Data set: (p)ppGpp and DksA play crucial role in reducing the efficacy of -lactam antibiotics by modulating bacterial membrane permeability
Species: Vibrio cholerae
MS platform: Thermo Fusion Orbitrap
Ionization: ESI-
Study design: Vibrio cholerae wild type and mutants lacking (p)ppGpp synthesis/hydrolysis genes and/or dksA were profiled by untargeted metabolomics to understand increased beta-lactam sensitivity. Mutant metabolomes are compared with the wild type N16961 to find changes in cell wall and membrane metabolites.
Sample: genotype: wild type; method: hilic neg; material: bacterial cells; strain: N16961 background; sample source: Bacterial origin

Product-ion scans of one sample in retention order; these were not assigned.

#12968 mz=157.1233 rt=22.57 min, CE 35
59.0135 100

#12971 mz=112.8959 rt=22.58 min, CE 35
68.9953 100
98.9399 61
81.0902 53
53.9727 50
56.0707 45

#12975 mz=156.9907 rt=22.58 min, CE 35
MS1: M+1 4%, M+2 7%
59.0135 100

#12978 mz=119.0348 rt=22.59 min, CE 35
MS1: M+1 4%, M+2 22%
59.0135 100

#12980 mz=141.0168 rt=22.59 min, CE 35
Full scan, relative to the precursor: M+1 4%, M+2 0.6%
59.0135 100

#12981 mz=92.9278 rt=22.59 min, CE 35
65.0140 100
59.0134 61
76.8917 39

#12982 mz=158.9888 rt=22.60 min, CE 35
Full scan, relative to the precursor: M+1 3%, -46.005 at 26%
59.0135 100
61.0176 6
60.0167 4

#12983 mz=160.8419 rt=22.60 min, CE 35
160.8415 100
59.0133 64
61.9878 28
58.9685 28
120.8997 25
138.8256 24
121.0311 23

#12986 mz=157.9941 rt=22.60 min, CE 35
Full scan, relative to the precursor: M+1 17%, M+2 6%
59.0135 100
60.0168 33

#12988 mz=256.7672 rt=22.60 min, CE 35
108.9015 100
59.0135 63
61.0391 8
64.9485 8

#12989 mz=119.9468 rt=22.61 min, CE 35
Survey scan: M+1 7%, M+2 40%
59.0135 100
60.0168 7

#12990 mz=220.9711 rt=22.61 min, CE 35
166.9831 100
59.0133 57
150.0067 56
150.0129 56
57.0586 44
72.9244 41
71.0154 37
162.9606 37

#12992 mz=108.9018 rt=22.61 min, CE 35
54.4775 100
65.3483 89
91.6356 89
64.6238 85
61.0354 83
64.5389 81
64.6216 78
68.5781 77
92.5893 75

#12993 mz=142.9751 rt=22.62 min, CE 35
59.0135 100

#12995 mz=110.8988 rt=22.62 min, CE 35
99.3250 100
105.5387 86
63.4015 78
55.3138 76
61.2464 76
95.5159 66

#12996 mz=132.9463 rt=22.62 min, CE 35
59.0133 100
83.9064 31
69.0614 27
69.9847 25

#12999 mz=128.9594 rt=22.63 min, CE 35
125.6296 100
98.9900 95
69.1227 91
50.0198 90
54.8323 88
61.4938 85
99.5225 85
65.3025 85
59.7430 80
63.3317 78
54.7792 78

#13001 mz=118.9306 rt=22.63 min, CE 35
59.0135 100

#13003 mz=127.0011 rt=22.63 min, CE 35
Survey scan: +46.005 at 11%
59.0135 100
55.9573 10
101.1072 10
89.0186 9

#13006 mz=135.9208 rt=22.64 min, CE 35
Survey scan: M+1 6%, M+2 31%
61.9880 100
128.8436 17
83.9569 15
76.9718 14

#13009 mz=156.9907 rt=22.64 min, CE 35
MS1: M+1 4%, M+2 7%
59.0135 100

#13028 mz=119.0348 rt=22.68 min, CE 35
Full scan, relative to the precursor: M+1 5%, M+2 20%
59.0135 100

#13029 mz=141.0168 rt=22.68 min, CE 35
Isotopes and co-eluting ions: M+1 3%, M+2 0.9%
59.0135 100

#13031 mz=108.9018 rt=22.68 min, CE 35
106.7084 100
55.4393 100
55.3591 90
102.2723 89
71.1819 88
82.5565 81
58.2501 81

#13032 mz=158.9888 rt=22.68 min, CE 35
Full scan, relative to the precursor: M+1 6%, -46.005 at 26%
59.0135 100
61.0176 6

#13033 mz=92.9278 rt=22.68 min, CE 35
65.0140 100
59.0134 57
57.9140 35
66.0503 30

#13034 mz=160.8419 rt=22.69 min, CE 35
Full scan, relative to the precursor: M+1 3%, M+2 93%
160.8414 100
144.8979 34
67.8861 34
147.1380 33
118.8991 32
112.0948 30
63.8838 30

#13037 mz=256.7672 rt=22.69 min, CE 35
108.9016 100
59.0135 65
155.1658 12
76.8984 12
241.1641 11
122.9443 11
56.0285 10

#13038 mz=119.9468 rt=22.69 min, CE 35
59.0135 100
60.0168 7

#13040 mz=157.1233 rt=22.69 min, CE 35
59.0135 100

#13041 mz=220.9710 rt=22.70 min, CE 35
59.0134 100
166.9832 98
149.9958 71
192.9079 62
50.9518 59
139.0234 58
83.0550 57

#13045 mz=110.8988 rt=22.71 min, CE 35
78.1484 100
88.8343 98
77.4200 97
85.7764 97
52.7048 83
79.9652 82
80.8733 82
56.6117 81
90.1136 74

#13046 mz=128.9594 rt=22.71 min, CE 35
94.9551 100
59.0265 100
125.9559 89

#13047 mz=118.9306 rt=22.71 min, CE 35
59.0135 100

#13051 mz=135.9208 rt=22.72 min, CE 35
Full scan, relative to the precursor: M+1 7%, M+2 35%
61.9880 100
52.8263 16
67.8298 16
59.4399 16
83.3189 14
103.3345 14
131.2190 14
55.4929 14
53.7112 13
119.3418 13

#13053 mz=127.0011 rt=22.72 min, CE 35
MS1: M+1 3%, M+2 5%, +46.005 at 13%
59.0135 100
87.0762 11
60.9134 10
78.1089 9

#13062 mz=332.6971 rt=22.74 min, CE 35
108.9015 100
110.8986 67
173.5425 13
65.5584 8
185.3846 8
84.3042 7
104.5932 7
84.2640 7
69.6566 7
61.0130 7
95.5054 7
75.6555 6
180.7666 6

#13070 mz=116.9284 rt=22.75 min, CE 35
99.9251 100
59.0133 82
116.9279 75
61.9407 25

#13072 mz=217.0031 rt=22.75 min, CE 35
59.0135 100
174.9919 28
217.0022 22
121.0361 15

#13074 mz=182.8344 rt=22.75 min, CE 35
108.9013 100
173.5545 64
150.0811 29
80.2063 27
65.6811 24
51.1245 23
61.5734 22
128.4434 21

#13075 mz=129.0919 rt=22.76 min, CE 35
108.2746 100
54.9373 94
110.7578 90
57.9709 87

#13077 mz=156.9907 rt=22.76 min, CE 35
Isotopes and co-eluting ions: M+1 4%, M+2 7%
59.0135 100

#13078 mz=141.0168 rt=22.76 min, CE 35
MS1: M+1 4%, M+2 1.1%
59.0135 100

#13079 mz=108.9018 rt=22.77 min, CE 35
84.3358 100
53.6919 99
74.5632 87
54.3136 85

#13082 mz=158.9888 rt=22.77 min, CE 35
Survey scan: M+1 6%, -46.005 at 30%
59.0135 100
61.0177 6

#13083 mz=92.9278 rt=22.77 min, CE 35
65.0140 100
65.9981 62
61.8884 42
59.0135 41
54.0479 34

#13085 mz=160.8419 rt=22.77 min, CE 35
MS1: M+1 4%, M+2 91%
160.8417 100
59.0134 30
114.9752 22
101.0602 20
73.9344 18

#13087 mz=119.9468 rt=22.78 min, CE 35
59.0135 100
60.0168 7

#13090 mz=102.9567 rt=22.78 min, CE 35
59.0134 100
87.3957 77
98.7539 73
100.1462 71
97.1453 67
65.5102 65

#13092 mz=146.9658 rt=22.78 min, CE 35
61.9880 100
133.1672 11
60.0007 10
91.9424 9

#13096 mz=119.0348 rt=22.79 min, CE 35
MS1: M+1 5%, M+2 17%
59.0135 100
